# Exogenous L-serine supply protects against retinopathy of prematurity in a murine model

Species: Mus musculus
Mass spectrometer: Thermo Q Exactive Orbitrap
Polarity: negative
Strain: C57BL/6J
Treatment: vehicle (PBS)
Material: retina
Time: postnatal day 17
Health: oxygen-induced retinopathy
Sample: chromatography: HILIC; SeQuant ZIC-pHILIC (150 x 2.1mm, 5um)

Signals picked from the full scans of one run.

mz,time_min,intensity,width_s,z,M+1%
169.016,6.73,1.3e4,14,-,-
153.029,6.73,1.2e4,19,-,-
106.059,6.75,6.7e4,17,-,-
120.019,6.75,5.4e4,42,-,-
117.019,6.75,4.1e4,13,-,-
111.040,6.75,3.3e4,15,-,-
147.030,6.75,2.8e4,13,-,-
107.055,6.75,2.6e4,37,-,-
94.963,6.75,1.7e4,16,-,-
112.016,6.75,1.5e4,18,-,-
140.034,6.75,1.4e4,14,-,-
135.038,6.75,1.4e4,8,-,-
281.017,6.77,2.4e4,22,-,-
245.065,6.77,1.3e4,15,-,-
381.005,6.80,5.6e4,20,-,-
130.049,6.80,5.0e4,22,-,-
94.040,6.80,1.9e4,46,-,-
134.057,6.80,1.8e4,28,-,-
121.028,6.80,1.4e4,8,-,-
542.224,6.80,1.2e4,10,-,-
133.039,6.82,4.6e4,66,-,-
222.077,6.82,1.5e4,18,-,-
223.038,6.84,4.7e4,19,-,-
78.391,6.84,2.3e4,23,-,-
435.087,6.84,2.2e4,13,-,-
217.834,6.84,1.8e4,37,-,-
204.999,6.86,3.8e4,113,-,-
333.093,6.86,2.6e4,8,-,-
107.015,6.86,2.0e4,21,-,-
214.831,6.88,2.3e4,49,-,-
303.028,6.88,2.3e4,22,-,-
359.123,6.88,1.7e4,26,-,-
116.958,6.88,1.6e4,14,-,-
193.022,6.88,1.2e4,17,-,-
198.863,6.88,1.2e4,46,-,-
328.044,6.90,4.4e4,20,-,-
222.032,6.90,2.9e4,13,-,-
137.985,6.90,2.7e4,10,-,-
353.984,6.90,2.2e4,18,-,-
203.833,6.90,2.2e4,43,-,-
629.309,6.90,1.8e4,23,-,-
71.013,6.92,9.6e4,18,-,-
194.938,6.92,4.7e4,13,-,-
134.054,6.92,4.7e4,10,-,-
200.056,6.92,4.2e4,9,-,-
115.029,6.92,3.1e4,9,-,-
223.072,6.92,3.1e4,41,-,-
212.833,6.92,2.6e4,67,-,-
134.058,6.92,2.5e4,17,-,-
215.092,6.92,2.3e4,19,-,-
181.050,6.92,2.1e4,9,-,-
629.301,6.92,1.9e4,18,-,-
103.019,6.92,1.8e4,13,-,-
157.326,6.92,1.6e4,21,-,-
192.076,6.92,1.5e4,14,-,-
69.922,6.92,1.5e4,16,-,-
163.069,6.92,1.4e4,10,-,-
230.067,6.92,1.3e4,14,-,-
310.901,6.92,1.3e4,9,-,-
100.688,6.92,1.3e4,13,-,-
136.014,6.92,1.2e4,14,-,-
79.560,6.92,1.2e4,17,-,-
85.099,6.92,1.2e4,8,-,-
78.360,6.92,1.2e4,25,-,-
190.072,6.95,8.8e4,20,-,-
106.020,6.95,5.4e4,16,-,-
196.865,6.95,5.1e4,49,-,-
154.061,6.95,4.0e4,20,-,-
78.392,6.95,3.1e4,15,-,-
147.029,6.95,2.7e4,12,-,-
88.496,6.95,2.5e4,15,-,-
100.689,6.95,2.2e4,19,-,-
86.188,6.95,1.9e4,16,-,-
115.587,6.95,1.7e4,20,-,-
69.923,6.95,1.6e4,23,-,-
187.233,6.95,1.6e4,22,-,-
82.158,6.95,1.4e4,10,-,-
84.603,6.95,1.4e4,22,-,-
194.867,6.97,5.9e4,50,-,-
177.039,6.97,3.3e4,13,-,-
88.792,6.97,2.6e4,8,-,-
89.254,6.97,2.5e4,16,-,-
78.391,6.97,2.4e4,23,-,-
462.350,6.97,2.1e4,26,-,-
298.988,6.97,2.1e4,13,-,-
200.059,6.97,2.1e4,11,-,-
88.498,6.97,2.1e4,22,-,-
490.162,6.97,1.6e4,11,-,-
336.897,6.97,1.4e4,30,-,-
69.897,6.97,1.2e4,16,-,-
201.056,6.99,6.6e4,13,-,-
99.007,6.99,3.0e4,16,-,-
84.768,6.99,3.0e4,22,-,-
148.990,6.99,1.8e4,16,-,-
88.495,6.99,1.7e4,16,-,-
222.010,6.99,1.5e4,13,-,-
289.984,6.99,1.3e4,11,-,-
288.985,7.01,1.0e5,17,-,-
256.030,7.01,8.3e4,22,-,-
69.923,7.01,2.5e4,18,-,-
